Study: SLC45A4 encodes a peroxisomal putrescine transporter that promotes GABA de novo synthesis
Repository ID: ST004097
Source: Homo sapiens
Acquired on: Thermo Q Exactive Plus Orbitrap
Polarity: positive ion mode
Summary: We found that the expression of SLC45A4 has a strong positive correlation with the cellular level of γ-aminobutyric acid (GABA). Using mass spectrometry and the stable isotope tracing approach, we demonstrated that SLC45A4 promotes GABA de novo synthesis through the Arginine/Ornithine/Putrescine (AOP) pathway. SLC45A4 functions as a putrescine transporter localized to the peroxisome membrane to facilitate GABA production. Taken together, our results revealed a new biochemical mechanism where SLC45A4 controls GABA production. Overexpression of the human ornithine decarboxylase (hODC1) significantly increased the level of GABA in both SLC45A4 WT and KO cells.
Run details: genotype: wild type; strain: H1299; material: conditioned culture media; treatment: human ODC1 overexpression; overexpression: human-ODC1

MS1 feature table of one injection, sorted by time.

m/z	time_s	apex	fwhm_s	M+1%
159.970	528	5.7e4	82	-
241.050	529	2.0e5	62	-
225.073	529	7.2e4	72	-
481.317	529	4.9e4	31	-
114.103	529	2.8e5	135	-
158.165	530	5.7e4	70	-
203.934	530	1.1e5	101	-
102.067	531	2.8e5	591	-
217.106	531	1.1e5	4	-
111.017	531	5.9e4	111	-
178.881	533	4.6e4	66	-
184.046	534	4.8e4	53	-
119.086	535	4.7e4	9	-
176.997	537	1.4e5	62	-
173.129	537	6.1e4	161	-
178.009	539	1.3e5	16	-
167.049	540	6.5e4	71	-
166.052	541	4.8e4	56	-
75.101	544	5.1e4	74	-
93.022	544	5.0e4	93	-
265.177	547	1.5e5	82	-
116.090	547	5.2e4	129	-
119.086	551	4.7e4	8	-
222.005	552	1.6e5	68	-
142.134	553	6.2e4	67	-
180.979	553	4.7e4	28	-
184.889	557	8.9e4	87	-
233.079	560	1.1e5	110	-
100.051	560	7.4e4	590	-
111.067	562	6.7e4	519	-
197.090	562	7.1e4	29	-
108.056	563	6.4e4	135	-
264.145	563	4.7e4	49	-
114.067	563	5.5e4	118	-
142.948	563	4.9e4	31	-
199.999	566	9.1e4	17	-
178.023	566	6.5e4	84	-
366.140	566	6.0e4	116	-
338.108	566	5.1e4	112	-
189.074	566	1.7e5	51	-
393.298	566	6.2e4	28	-
298.150	566	5.8e4	38	-
342.177	566	4.5e4	14	-
284.134	566	4.9e4	18	-
267.144	566	4.8e4	82	-
111.056	567	2.4e5	196	-
226.034	567	6.8e4	21	-
399.179	567	5.3e4	25	-
139.087	567	5.3e4	88	-
278.212	567	5.1e4	88	-
157.080	567	4.5e4	18	-
131.082	567	4.5e4	13	-
123.085	568	5.0e4	20	-
327.142	569	1.4e5	12	-
182.068	569	1.4e5	465	-
84.056	569	7.0e4	468	-
245.063	569	5.9e4	20	-
201.037	569	5.5e4	4	-
99.045	570	5.5e4	76	-
130.050	571	2.7e5	28	-
264.846	571	9.0e4	5	-
380.255	571	5.3e4	34	-
388.212	571	5.2e4	47	-
407.284	571	5.2e4	12	-
650.396	571	4.7e4	9	-
164.092	571	5.0e4	50	-
392.265	572	9.8e4	23	-
132.077	572	7.3e4	48	-
371.316	572	1.2e5	82	-
132.066	572	6.3e4	55	-
140.046	572	1.1e5	36	-
196.097	572	7.4e4	47	-
106.050	572	4.7e4	14	-
278.862	573	1.1e5	8	-
240.108	573	6.9e4	16	-
158.056	573	6.7e4	22	-
188.092	573	5.0e4	83	-
252.977	573	1.3e5	6	-
237.159	573	7.7e4	10	-
276.196	573	6.9e4	9	-
126.067	573	6.8e4	73	-
437.815	573	6.4e4	5	-
256.264	573	5.7e4	48	-
222.149	573	4.9e4	194	-
180.087	573	4.9e4	21	-
228.124	573	4.7e4	15	-
137.983	573	2.2e5	6	-
362.226	573	2.2e5	189	-
184.036	573	1.4e5	8	-
206.139	573	1.3e5	779	-
277.974	573	9.4e4	8	-
226.144	573	7.8e4	616	-
133.028	573	7.2e4	5	-
432.860	573	6.8e4	4	-
146.093	573	6.2e4	59	-
144.935	573	5.7e4	11	-
210.113	573	5.4e4	92	-
302.197	573	5.1e4	37	-
185.081	573	5.1e4	30	-
196.083	573	5.1e4	7	-
101.060	573	5.1e4	140	-
195.114	574	1.2e5	626	-
243.065	574	6.2e4	59	-
164.079	574	6.0e4	234	-
85.040	574	5.1e4	109	-
123.081	574	7.1e4	51	-
240.132	574	5.2e4	42	-
327.994	574	4.7e4	6	-
240.906	574	8.2e4	7	-
264.884	574	5.9e4	7	-
199.046	574	4.7e4	8	-
203.092	574	4.6e4	20	-
259.154	575	8.9e4	63	-
138.030	575	8.1e4	40	-
244.227	575	5.0e4	42	-
142.087	575	4.7e4	15	-
323.197	575	4.7e4	9	-
260.002	575	4.6e4	5	-
388.343	575	9.3e4	70	-
344.158	575	9.0e4	51	-
206.103	575	5.7e4	30	-
179.128	575	4.6e4	3	-
117.103	576	2.4e5	96	-
315.123	576	1.6e5	65	-
183.052	576	1.6e5	36	-
158.913	576	1.3e5	11	-
382.838	576	1.1e5	7	-
399.250	576	9.7e4	39	-
284.186	576	6.3e4	61	-
143.082	576	5.3e4	107	-
167.107	576	5.3e4	43	-
208.118	576	4.9e4	42	-
302.269	576	4.8e4	11	-
406.280	576	2.3e5	35	-
200.128	576	2.0e5	81	-
419.316	576	8.8e4	11	-
284.870	576	8.1e4	23	-
238.180	576	7.2e4	378	-
442.148	576	6.6e4	6	-
210.098	576	5.3e4	34	-
198.113	576	5.2e4	90	-
213.160	576	5.0e4	62	-
184.097	576	4.9e4	11	-
270.279	576	4.8e4	30	-
247.227	576	4.8e4	208	-
173.067	576	4.7e4	6	-
222.063	576	1.4e5	20	-
249.073	576	1.3e5	18	-
170.137	576	7.3e4	550	-
220.118	576	6.5e4	546	-
181.134	576	5.8e4	89	-
117.066	576	5.6e4	84	-
164.921	577	2.2e5	18	-
250.058	577	9.4e4	14	-
154.123	577	5.8e4	54	-
224.150	577	4.5e4	94	-
481.318	577	5.3e4	9	-
276.119	578	1.1e5	7	-
179.118	578	7.0e4	51	-
175.108	579	4.8e4	41	-
203.068	579	2.2e5	60	-
227.176	579	4.8e4	48	-
160.062	580	6.6e4	204	-
280.175	580	4.6e4	26	-
198.186	581	4.9e4	67	-
215.053	581	4.5e4	7	-
139.062	581	9.4e4	568	-
129.077	581	1.4e5	465	-
201.037	581	6.2e4	11	-
157.050	581	5.8e4	151	-
174.149	581	5.4e4	213	-
131.082	581	4.6e4	23	-
183.077	582	4.7e4	52	-
127.123	582	4.6e4	8	-
404.250	582	4.6e4	4	-
296.171	582	4.6e4	9	-
127.062	584	4.7e4	26	-
178.073	584	4.7e4	63	-
160.097	585	5.0e4	109	-
153.077	585	4.8e4	73	-
274.960	586	5.6e4	15	-
256.155	586	5.5e4	103	-
271.079	586	5.2e4	62	-
328.212	586	4.8e4	19	-
259.115	586	4.8e4	9	-
230.079	586	2.6e5	570	-
337.105	586	2.6e5	312	-
297.218	586	1.4e5	89	-
385.210	587	4.7e4	31	-
191.092	587	4.7e4	13	-
299.110	588	1.5e5	215	-
366.140	588	5.6e4	210	-
194.154	590	6.6e4	202	-
155.076	590	5.2e4	121	-
200.201	592	4.5e4	52	-
365.136	592	2.6e5	214	-
123.085	592	5.6e4	70	-
384.208	592	2.8e5	181	-
203.934	592	8.8e4	61	-
264.061	592	8.2e4	222	-
338.108	593	5.5e4	174	-
162.907	595	2.8e5	64	-
233.079	595	1.1e5	350	-
287.100	596	4.7e4	66	-
261.110	596	2.6e5	350	-
227.068	596	1.3e5	214	-
206.068	596	7.6e4	469	-
172.058	597	6.7e4	222	-
247.034	598	9.0e4	96	-
259.105	598	4.8e4	63	-
239.089	599	9.6e4	356	-
157.080	600	4.7e4	39	-
404.250	603	4.7e4	53	-
393.298	604	6.3e4	214	-
243.027	605	5.0e4	27	-
280.955	605	5.2e4	58	-
540.331	605	4.7e4	6	-
176.997	605	4.7e4	37	-
263.013	606	1.7e5	26	-
284.996	606	4.7e4	25	-
232.023	608	6.5e4	205	-
230.989	609	1.0e5	66	-
481.317	609	5.5e4	61	-
254.005	612	1.6e5	66	-
195.155	612	9.6e4	16	-
309.218	612	5.1e4	85	-
216.980	617	4.6e4	40	-
230.917	617	4.8e4	38	-
169.002	618	4.8e4	39	-
650.396	626	5.0e4	22	-
197.968	626	4.7e4	46	-
182.978	627	2.0e5	347	-
249.050	627	1.4e5	224	-
134.967	627	1.1e5	141	-
224.165	627	4.5e4	10	-
107.967	631	6.8e4	211	-
134.118	632	4.6e4	43	-
156.949	635	6.5e4	95	-
133.097	638	7.9e4	71	-
194.147	639	6.3e4	425	-
302.197	639	4.9e4	60	-
564.360	640	4.6e4	63	-
404.250	640	5.1e4	7	-
540.331	641	4.5e4	3	-
301.089	644	4.8e4	12	-
370.244	646	4.9e4	30	-
259.116	647	6.4e4	44	-
157.084	647	5.4e4	58	-
176.117	647	5.4e4	18	-
159.113	647	4.7e4	85	-
157.170	647	4.7e4	75	-
225.103	647	2.1e5	26	-
401.208	647	1.5e5	186	-
399.178	647	8.1e4	103	-
310.222	649	5.7e4	190	-
129.114	649	7.6e4	29	-
153.125	649	1.7e5	30	-
293.117	649	4.6e4	13	-
219.110	650	1.3e5	63	-
197.101	650	1.2e5	29	-
181.061	650	9.0e4	15	-
146.093	650	6.8e4	44	-
296.101	650	5.4e4	193	-
181.063	650	8.2e4	4	-
372.260	650	5.6e4	75	-
202.118	650	5.1e4	15	-
99.045	650	4.8e4	51	-
183.144	650	1.4e5	25	-
302.197	650	4.7e4	16	-
394.354	650	4.5e4	11	-
129.139	651	1.3e5	35	-
150.179	651	1.4e5	35	-
177.108	651	5.5e4	21	-
153.206	651	4.7e4	12	-
628.383	651	4.7e4	4	-
388.212	651	4.6e4	4	-
131.112	652	8.9e4	31	-
134.111	652	2.3e5	31	-
151.197	652	1.5e5	33	-
180.108	652	1.0e5	30	-
112.087	652	9.8e4	29	-
164.113	652	8.8e4	22	-
181.216	652	8.8e4	15	-
303.047	652	1.6e5	28	-
133.099	652	1.5e5	10	-
361.271	652	6.5e4	17	-
219.095	652	5.7e4	24	-
150.125	653	1.6e5	27	-
584.357	653	6.4e4	13	-
438.380	653	4.5e4	30	-
136.112	654	9.3e4	30	-
343.039	654	8.4e4	24	-
123.085	654	4.6e4	26	-
650.396	654	4.8e4	18	-
143.118	654	8.6e4	237	-
133.099	655	1.6e5	13	-
335.182	655	7.1e4	176	-
133.112	655	4.6e4	10	-
392.265	655	4.7e4	72	-
205.033	655	4.6e4	17	-
179.124	656	2.0e5	34	-
89.090	656	5.8e4	40	-
196.098	656	5.2e4	15	-
181.217	657	6.7e4	18	-
222.149	658	4.6e4	19	-
198.113	658	4.5e4	32	-
301.098	658	6.2e4	31	-
404.250	658	4.6e4	23	-
181.061	659	6.5e4	12	-
87.067	659	5.7e4	117	-
584.357	661	5.1e4	16	-
481.317	661	5.4e4	28	-
287.100	661	4.9e4	41	-
309.218	662	4.5e4	15	-
179.118	663	4.7e4	24	-
380.255	664	4.6e4	21	-
121.088	670	2.3e5	37	-
222.149	674	5.0e4	84	-
121.102	675	6.5e4	36	-
564.360	675	4.6e4	13	-
213.160	676	4.5e4	79	-
138.129	676	1.4e5	37	-
120.104	676	5.0e4	27	-
121.125	677	1.5e5	36	-
140.141	677	6.4e4	33	-
540.331	678	4.6e4	22	-
76.104	683	5.3e4	34	-
259.115	685	4.5e4	17	-
302.197	687	4.6e4	5	-
169.095	692	5.3e4	26	-
241.148	692	4.6e4	60	-
628.383	692	5.1e4	3	-
197.968	692	4.5e4	87	-
540.331	695	5.4e4	28	-
191.077	696	6.2e4	32	-
102.092	697	2.3e5	104	-
99.092	701	8.3e4	48	-
350.327	702	4.5e4	13	-
503.330	702	4.5e4	6	-
179.118	703	4.7e4	71	-
101.060	707	4.7e4	65	-
337.900	726	6.5e4	41	-
287.100	730	5.0e4	56	-
350.327	731	4.7e4	40	-
253.045	738	6.0e4	196	-
540.331	745	4.7e4	20	-
628.383	745	4.9e4	19	-
215.126	747	8.1e4	196	-
584.357	747	5.4e4	38	-
230.917	751	4.8e4	27	-
250.025	753	4.6e4	11	-
309.218	754	4.5e4	125	-
650.396	756	5.6e4	24	-
302.197	756	4.7e4	6	-
173.079	757	1.9e5	199	-
231.084	757	9.3e4	201	-
429.276	758	5.1e4	12	-
93.022	759	4.5e4	16	-
157.170	760	5.3e4	70	-
115.123	760	5.3e4	213	-
177.039	760	5.2e4	178	-
503.331	761	5.3e4	43	-
196.155	761	4.9e4	188	-
446.260	762	4.6e4	32	-
176.140	762	2.8e5	173	-
153.103	763	4.5e4	79	-
182.032	764	4.5e4	41	-
233.100	764	8.7e4	191	-
105.043	764	6.3e4	366	-
178.123	765	1.9e5	231	-
141.984	765	4.7e4	39	-
87.067	767	5.6e4	55	-
120.102	768	4.6e4	45	-
252.171	769	5.7e4	214	-
186.996	769	5.9e4	54	-
371.252	769	4.9e4	20	-
150.179	770	1.8e5	37	-
241.050	770	1.0e5	43	-
185.165	770	4.9e4	211	-
157.975	771	7.1e4	185	-
200.023	772	1.2e5	46	-
151.197	773	2.1e5	36	-
239.978	773	5.5e4	69	-
176.997	773	8.1e4	47	-
134.118	773	5.2e4	82	-
197.090	774	7.4e4	173	-
129.139	775	1.6e5	37	-
182.139	775	4.7e4	7	-
241.148	776	4.7e4	56	-
181.015	776	4.5e4	4	-
151.087	777	4.6e4	7	-
184.046	778	5.5e4	24	-
222.005	779	9.8e4	53	-
166.052	779	5.0e4	27	-
167.049	779	6.7e4	44	-
127.123	779	5.4e4	87	-
111.017	779	4.7e4	20	-
280.955	780	8.7e4	51	-
150.113	780	4.9e4	68	-
206.078	780	5.0e4	30	-
